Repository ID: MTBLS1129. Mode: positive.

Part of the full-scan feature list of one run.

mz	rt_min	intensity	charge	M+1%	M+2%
483.949	7.03	4.5e3	-	-	-
493.812	7.03	4.2e3	-	-	-
421.269	7.03	4.1e3	-	-	-
760.929	7.03	3.7e3	2	70	-
530.258	7.03	3.7e3	2	45	-
622.195	7.03	3.7e3	-	-	-
605.426	7.03	3.2e3	-	-	-
518.256	7.04	1.4e4	1	19	-
273.163	7.04	9.4e3	-	-	-
985.613	7.04	5.1e3	1	59	-
480.405	7.04	5.0e3	1	29	-
271.984	7.04	4.6e3	-	-	-
464.536	7.04	3.4e3	-	-	-
459.216	7.04	3.2e3	-	-	-
550.295	7.04	4.9e3	-	-	-
556.441	7.05	1.6e4	1	24	-
631.329	7.05	2.2e4	1	22	-
546.774	7.05	1.3e4	-	-	-
514.332	7.05	9.1e3	2	60	-
541.293	7.05	8.3e3	2	53	-
531.306	7.05	6.8e3	2	58	-
561.397	7.05	3.7e3	-	-	-
533.809	7.05	3.1e3	-	-	-
506.359	7.06	2.5e4	1	24	-
530.377	7.06	1.6e4	-	-	-
282.669	7.06	1.3e4	-	-	-
646.278	7.06	1.1e4	1	49	23
526.025	7.06	1.0e4	-	-	-
184.072	7.06	8.3e3	-	-	-
177.956	7.06	3.2e3	-	-	-
323.638	7.06	1.7e4	2	32	-
294.187	7.06	7.8e3	2	38	-
614.337	7.06	7.3e3	1	33	-
291.168	7.06	6.9e3	-	-	-
552.329	7.06	6.4e3	2	46	-
311.162	7.06	6.0e3	-	-	-
554.331	7.06	5.8e3	2	65	-
291.645	7.06	4.8e3	-	-	-
630.305	7.06	4.6e3	-	-	-
535.356	7.06	4.4e3	2	95	-
283.661	7.06	4.3e3	2	26	-
632.943	7.06	3.2e3	2	64	-
312.160	7.06	3.2e3	-	-	-
512.415	7.07	2.3e4	1	24	-
625.312	7.07	1.3e4	-	-	-
592.347	7.07	9.3e3	1	37	18
626.304	7.07	8.1e3	1	29	31
332.626	7.07	7.8e3	2	35	-
315.650	7.07	6.7e3	2	41	-
303.192	7.07	5.3e3	2	39	-
333.623	7.07	3.2e3	-	-	-
735.417	7.07	7.1e3	1	40	-
517.372	7.07	5.7e3	1	26	-
600.402	7.08	4.3e3	1	35	-
468.388	7.09	2.0e4	1	23	-
473.344	7.09	1.2e4	1	20	-
370.367	7.09	7.2e3	1	25	-
451.364	7.09	3.8e3	-	-	-
429.318	7.11	1.9e4	1	22	-
424.363	7.11	1.0e4	1	21	-
124.958	7.11	3.5e3	-	-	-
468.442	7.11	2.1e4	1	31	5
407.336	7.11	8.7e3	-	-	-
385.292	7.12	1.6e4	1	20	-
413.273	7.12	5.0e3	-	-	-
408.364	7.12	3.4e3	1	25	-
363.310	7.13	8.8e3	1	25	-
297.240	7.13	4.5e3	1	18	-
441.297	7.13	4.1e3	-	-	-
341.266	7.13	1.3e4	1	20	-
273.646	7.13	3.2e3	-	-	-
125.085	7.14	5.5e3	-	-	-
412.777	7.14	5.2e3	-	-	-
354.288	7.14	3.3e3	-	-	-
425.266	7.15	7.8e3	1	21	-
413.221	7.15	2.5e4	1	20	5
311.258	7.15	1.7e4	1	20	-
184.112	7.15	1.5e4	2	20	-
237.219	7.15	1.3e4	-	-	-
329.269	7.15	1.2e4	1	19	-
294.670	7.15	9.4e3	2	31	-
351.252	7.15	6.5e3	-	-	-
219.210	7.15	5.0e3	1	16	-
472.363	7.15	4.0e3	1	41	-
430.210	7.15	3.7e3	-	-	-
497.173	7.15	3.2e3	-	-	-
334.205	7.15	3.1e3	-	-	-
572.368	7.16	1.1e4	1	29	-
237.222	7.16	1.2e4	-	-	-
272.933	7.16	3.1e3	-	-	-
450.312	7.17	5.0e3	1	24	-
232.890	7.17	3.8e3	-	-	-
354.284	7.17	3.5e3	-	-	-
530.343	7.18	4.0e3	-	-	-
425.215	7.18	3.9e3	-	-	-
507.271	7.18	1.1e4	-	-	-
165.989	7.18	9.5e3	-	-	-
341.305	7.18	7.5e3	1	23	-
125.087	7.18	5.9e3	-	-	-
400.272	7.18	3.9e3	-	-	-
564.262	7.19	8.3e3	-	-	-
217.104	7.19	7.2e3	-	-	-
225.911	7.19	6.8e3	-	-	-
548.296	7.19	1.3e4	1	21	-
508.304	7.19	8.3e3	1	30	-
485.112	7.19	4.0e3	1	36	-
282.635	7.20	7.4e3	-	-	-
359.151	7.21	9.3e3	1	20	-
285.221	7.21	5.6e3	1	18	-
325.198	7.21	4.7e3	1	37	34
258.130	7.21	3.5e3	-	-	-
282.638	7.22	6.7e3	1	19	-
735.418	7.22	2.7e4	1	38	14
751.398	7.22	4.4e3	-	-	-
244.654	7.22	4.2e3	-	-	-
632.431	7.22	3.6e3	2	63	-
565.263	7.22	3.3e3	-	-	-
550.282	7.23	1.8e4	1	29	13
832.580	7.23	1.1e4	-	-	-
534.302	7.23	1.1e4	1	34	23
828.550	7.23	1.1e4	-	-	-
502.260	7.23	1.1e4	1	20	-
804.548	7.23	1.0e4	1	30	-
567.272	7.23	9.0e3	1	24	-
392.291	7.23	8.6e3	1	24	-
778.535	7.23	7.5e3	1	39	-
798.540	7.23	7.1e3	-	-	-
282.143	7.23	6.9e3	-	-	-
477.313	7.23	6.6e3	2	60	-
741.532	7.23	6.0e3	1	62	24
513.262	7.23	5.3e3	2	67	-
561.251	7.23	4.7e3	1	35	-
244.651	7.23	4.4e3	-	-	-
423.285	7.23	4.2e3	-	-	-
824.555	7.23	4.1e3	1	41	-
757.550	7.23	3.9e3	-	-	-
496.286	7.23	3.7e3	2	67	-
835.666	7.23	3.3e3	-	-	-
779.534	7.23	3.2e3	-	-	-
445.268	7.24	2.1e4	1	19	10
969.594	7.24	1.5e4	1	46	22
312.324	7.24	1.5e4	1	22	-
802.535	7.24	1.4e4	1	35	-
448.318	7.24	1.3e4	-	-	-
867.542	7.24	1.3e4	1	39	10
253.649	7.24	1.1e4	-	-	-
488.538	7.24	8.8e3	-	-	-
467.938	7.24	8.6e3	-	-	-
261.646	7.24	7.6e3	-	-	-
893.556	7.24	6.9e3	1	53	-
506.293	7.24	6.4e3	-	-	-
450.330	7.24	6.3e3	1	24	-
265.166	7.24	5.7e3	2	51	-
931.648	7.24	5.4e3	1	51	-
504.777	7.24	4.9e3	1	40	-
294.618	7.24	4.8e3	2	30	-
987.567	7.24	4.5e3	1	49	58
834.600	7.24	3.9e3	-	-	-
563.275	7.24	3.7e3	-	-	-
274.171	7.24	3.7e3	-	-	-
953.623	7.24	3.5e3	1	56	44
484.250	7.24	1.8e4	-	-	-
271.616	7.24	5.8e3	2	26	-
337.273	7.24	4.5e3	-	-	-
283.137	7.24	4.3e3	-	-	-
766.574	7.24	4.1e3	1	35	-
274.168	7.24	3.9e3	-	-	-
589.249	7.24	3.6e3	-	-	-
634.232	7.24	3.3e3	-	-	-
865.523	7.24	3.3e3	1	57	-
530.358	7.25	2.4e4	1	22	-
572.262	7.25	7.2e3	-	-	-
603.925	7.25	4.6e3	2	95	-
463.250	7.25	4.5e3	-	-	-
273.667	7.25	4.0e3	-	-	-
733.402	7.26	6.0e3	1	35	-
379.283	7.26	4.7e3	-	-	-
274.673	7.26	3.6e3	2	37	-
765.521	7.26	3.5e3	-	-	-
401.266	7.26	5.5e3	1	24	-
104.106	7.27	9.5e3	-	-	-
485.112	7.27	2.3e4	1	35	23
388.392	7.28	1.4e4	1	27	-
445.119	7.28	3.9e3	1	42	-
282.277	7.28	3.4e3	-	-	-
317.178	7.29	1.6e4	1	18	-
335.151	7.29	8.9e3	1	23	-
301.200	7.29	3.2e3	-	-	-
456.404	7.30	1.6e4	1	26	-
371.765	7.30	7.5e3	-	-	-
400.272	7.30	4.2e3	-	-	-
751.411	7.31	7.8e3	-	-	-
493.325	7.31	1.4e4	-	-	-
197.173	7.31	1.4e4	-	-	-
354.286	7.31	3.9e3	-	-	-
444.440	7.31	3.5e3	1	28	-
514.326	7.32	7.0e3	-	-	-
482.415	7.32	7.4e3	1	31	-
319.191	7.33	7.6e3	1	20	-
189.130	7.33	4.0e3	2	40	-
